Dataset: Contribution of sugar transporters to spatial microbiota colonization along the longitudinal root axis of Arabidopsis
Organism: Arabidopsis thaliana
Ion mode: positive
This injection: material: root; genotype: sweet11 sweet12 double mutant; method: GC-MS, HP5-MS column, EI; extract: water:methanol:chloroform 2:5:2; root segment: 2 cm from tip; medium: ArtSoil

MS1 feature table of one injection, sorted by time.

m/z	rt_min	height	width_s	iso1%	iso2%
204.1	7.01	4.8e3	1	-	-
189.0	7.01	3.3e3	2	-	-
173.0	7.01	1.9e3	2	20	-
205.1	7.01	3.6e3	2	-	-
125.0	7.03	7.3e3	1	-	-
169.0	7.03	5.0e3	2	20	-
95.0	7.03	2.4e3	2	-	-
225.0	7.04	4.9e3	1	-	-
221.0	7.04	2.7e3	2	-	-
150.0	7.07	6.2e3	2	-	-
122.0	7.07	2.3e3	1	-	-
151.0	7.07	2.1e3	2	-	-
66.9	7.12	5.1e3	2	-	-
127.9	7.12	2.0e3	3	-	-
151.0	7.12	7.7e3	2	-	-
114.0	7.12	7.7e3	1	-	-
84.0	7.12	3.5e3	2	-	-
173.0	7.12	2.1e3	2	-	-
71.1	7.13	1.6e4	2	-	-
158.0	7.13	1.4e4	1	-	-
188.0	7.13	1.4e4	2	-	-
176.0	7.13	1.3e4	1	-	-
99.0	7.13	1.0e4	2	-	-
85.1	7.13	9.3e3	2	-	-
113.0	7.13	7.7e3	2	-	-
189.0	7.13	7.4e3	1	-	-
129.0	7.13	5.2e3	2	-	-
137.0	7.13	2.3e3	2	-	-
143.0	7.13	5.6e3	4	-	-
177.0	7.14	5.2e3	2	22	20
267.0	7.15	1.7e4	1	27	16
83.0	7.15	2.4e3	2	-	-
81.0	7.15	1.3e4	2	-	-
111.0	7.15	1.0e4	2	-	-
109.0	7.15	2.4e3	2	-	-
154.0	7.15	2.3e3	1	-	-
231.0	7.16	3.2e3	2	21	-
216.0	7.16	3.1e3	2	-	-
112.0	7.16	3.0e3	2	-	-
113.0	7.16	8.3e3	2	-	-
